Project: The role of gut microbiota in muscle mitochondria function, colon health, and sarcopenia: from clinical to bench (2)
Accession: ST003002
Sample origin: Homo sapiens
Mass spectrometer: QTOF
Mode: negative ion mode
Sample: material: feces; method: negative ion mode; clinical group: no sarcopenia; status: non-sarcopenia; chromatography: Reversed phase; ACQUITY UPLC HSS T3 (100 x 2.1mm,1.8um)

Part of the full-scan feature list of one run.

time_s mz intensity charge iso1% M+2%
244 349.118 1.5e3 1 28 -
244 116.051 1.4e3 - - -
247 101.061 6.8e3 - - -
249 143.865 1.8e3 - - -
252 315.087 1.3e3 - - -
256 101.061 2.4e4 1 5 -
257 165.041 2.1e3 - - -
257 289.905 1.8e3 - - -
257 315.123 1.6e3 - - -
257 291.902 1.4e3 - - -
257 317.139 1.9e3 1 15 -
260 165.072 2.1e4 1 8 -
260 121.082 1.6e4 1 6 -
264 157.087 2.4e3 - - -
264 392.098 1.9e3 - - -
264 165.056 1.8e3 - - -
264 329.102 1.5e3 - - -
264 235.000 2.2e4 1 9 7
264 278.990 2.0e4 1 12 8
264 174.997 4.6e3 1 8 -
265 187.098 4.2e3 - - -
265 150.002 1.9e3 - - -
269 235.139 5.9e3 1 12 -
269 329.102 1.6e3 - - -
270 121.029 1.6e3 - - -
273 319.191 2.7e3 1 20 -
276 159.102 5.3e3 - - -
276 91.056 1.1e4 1 6 -
277 317.150 8.1e3 1 15 -
279 365.114 7.7e3 1 22 -
279 367.129 5.2e3 1 22 -
279 428.108 1.5e3 - - -
279 445.189 1.3e3 - - -
284 589.303 8.5e4 1 26 5
284 652.297 7.2e3 1 30 10
284 687.269 3.5e3 1 32 11
284 199.098 1.3e3 - - -
285 317.150 5.1e3 1 19 -
285 625.278 2.1e3 1 36 42
287 259.060 1.3e3 - - -
291 407.279 4.3e3 1 26 -
296 301.144 2.5e3 1 24 -
296 364.139 1.4e3 - - -
299 201.113 1.4e3 - - -
302 351.134 2.9e3 1 22 -
309 305.081 3.7e4 1 6 3
309 376.103 2.9e3 1 22 -
309 313.108 2.7e3 1 22 -
309 304.077 1.4e3 - - -
311 115.077 3.9e3 - - -
314 171.103 2.5e3 - - -
317 407.279 8.6e3 1 23 -
317 443.256 2.4e3 1 24 31
318 188.072 9.6e3 1 13 -
319 127.077 1.4e5 1 5 -
319 209.080 2.2e3 - - -
319 285.065 2.0e3 - - -
320 146.966 1.7e3 - - -
321 149.061 4.6e4 1 6 -
322 407.279 1.2e4 1 22 3
322 443.256 2.6e3 1 27 31
323 173.118 7.4e3 1 10 -
326 255.822 6.0e3 - - -
329 219.846 7.2e3 - - -
330 405.263 3.4e3 1 29 -
332 174.997 1.7e3 - - -
336 259.816 2.0e3 - - -
336 222.952 1.4e3 - - -
338 369.173 1.4e3 - - -
339 257.819 6.0e3 - - -
339 209.949 5.0e3 - - -
339 221.843 4.5e3 - - -
339 170.997 3.5e3 1 10 33
339 345.227 2.1e3 1 18 -
339 413.199 1.9e3 1 29 -
339 955.451 1.8e3 1 44 -
340 243.899 1.3e3 - - -
341 129.092 1.5e3 - - -
345 204.100 2.0e4 1 10 -
345 443.257 5.6e4 1 18 23
345 492.256 2.9e3 1 29 -
345 532.144 1.7e3 1 27 54
345 527.228 1.6e3 1 29 -
345 612.385 1.5e3 - - -
346 407.280 1.6e5 1 17 2
346 815.567 4.7e4 1 42 8
346 470.275 2.9e4 1 18 3
346 61.989 8.6e3 - - -
346 568.120 4.0e3 1 27 94
346 465.238 2.7e3 1 21 32
346 837.547 1.4e3 1 50 -
346 445.189 1.3e3 - - -
347 227.129 1.8e3 - - -
347 489.282 1.3e3 - - -
348 242.176 5.0e3 1 13 -
349 465.284 1.7e3 1 24 -
350 405.263 3.3e3 1 23 -
350 536.321 3.5e3 1 30 -
351 297.113 1.9e4 1 15 2
351 411.105 2.5e3 1 27 -
351 485.220 2.5e3 1 28 -
351 360.108 3.0e4 1 14 3
351 333.089 8.7e3 1 17 30
351 498.288 2.8e3 1 28 -
351 457.953 1.6e3 - - -
351 421.977 1.6e3 1 19 57
351 459.951 1.4e3 - - -
352 514.283 2.5e4 1 22 5
353 329.233 4.3e3 1 17 -
355 508.327 1.9e3 1 23 -
359 487.235 3.7e3 1 27 -
359 301.201 1.5e3 - - -
361 464.301 7.8e3 1 26 -
363 229.144 7.0e3 1 10 -
363 185.118 2.4e3 - - -
364 187.134 7.4e3 - - -
364 448.305 1.7e3 1 36 -
367 209.949 6.2e3 - - -
367 243.899 2.0e3 - - -
370 161.036 6.8e3 1 8 -
371 407.280 1.0e5 1 17 2
371 443.256 3.3e4 1 18 23
371 815.566 1.9e4 1 40 9
371 470.275 1.1e4 - - -
371 61.989 6.7e3 - - -
371 568.120 3.3e3 1 26 100
371 492.257 1.8e3 1 23 -
373 471.241 2.3e4 1 20 5
377 343.046 8.3e4 1 11 2
377 406.040 5.6e3 1 16 -
378 328.022 4.7e3 1 17 -
378 467.910 2.2e3 1 22 57
378 503.886 1.8e3 1 22 92
378 457.038 2.9e3 1 19 -
378 468.259 2.0e3 1 31 -
379 405.264 5.5e4 1 18 3
379 441.240 1.2e4 1 19 28
379 469.225 7.9e3 1 23 -
381 811.534 6.6e3 1 43 13
381 465.285 1.4e4 1 24 4
385 367.158 1.3e4 1 17 5
387 373.132 1.9e3 1 19 -
389 217.003 3.9e3 - - -
391 143.108 1.9e3 - - -
392 210.949 1.3e3 - - -
393 211.946 1.4e3 - - -
396 467.300 1.5e3 1 32 -
397 397.204 2.4e3 1 25 -
398 219.978 2.7e3 - - -
400 469.225 5.8e3 1 26 -
400 520.327 1.9e3 1 35 -
401 239.060 4.0e3 1 21 12
401 223.028 3.3e3 1 26 11
401 497.347 2.6e3 1 32 -
401 473.303 1.3e3 - - -
401 255.160 1.3e3 - - -
403 201.149 7.2e3 1 12 -
404 199.134 2.1e3 1 14 -
406 498.289 2.6e5 1 21 4
406 583.265 1.7e3 1 26 -
406 580.290 1.4e3 1 37 -
407 243.899 4.2e3 - - -
408 399.148 2.2e3 1 19 -
409 209.949 8.3e3 - - -
409 245.895 1.6e3 - - -
410 225.926 2.0e3 - - -
410 469.226 8.3e3 - - -
411 465.237 1.6e3 - - -
412 492.256 5.1e3 - - -
412 568.120 3.8e3 1 24 84
412 532.143 1.4e3 - - -
413 407.280 1.9e5 1 19 2
413 813.549 4.4e3 1 50 -
413 815.568 7.3e5 1 49 13
413 470.276 2.0e5 1 19 2
413 443.257 1.8e5 1 18 25
413 61.989 2.9e4 - - -
413 837.548 1.4e4 1 42 10
413 507.204 1.0e4 1 35 8
413 369.173 1.7e3 1 28 -
413 521.271 1.4e3 1 29 -
415 391.285 1.4e3 - - -
416 856.591 1.3e3 1 41 -
417 471.241 1.1e4 1 20 6
417 448.307 1.4e5 1 19 2
417 511.301 2.6e4 1 21 3
417 897.618 7.0e3 1 48 12
417 533.283 2.4e3 1 31 -
417 548.230 1.6e3 1 46 -
418 195.811 6.0e3 - - -
418 160.842 3.0e3 - - -
418 546.273 2.1e3 1 29 -
418 484.282 2.0e3 1 28 32
420 255.821 3.3e3 - - -
420 257.819 3.2e3 - - -
420 221.843 2.3e3 - - -
420 245.895 1.5e3 - - -
421 209.949 6.4e3 1 14 13
421 243.899 4.0e3 - - -
421 219.845 3.4e3 - - -
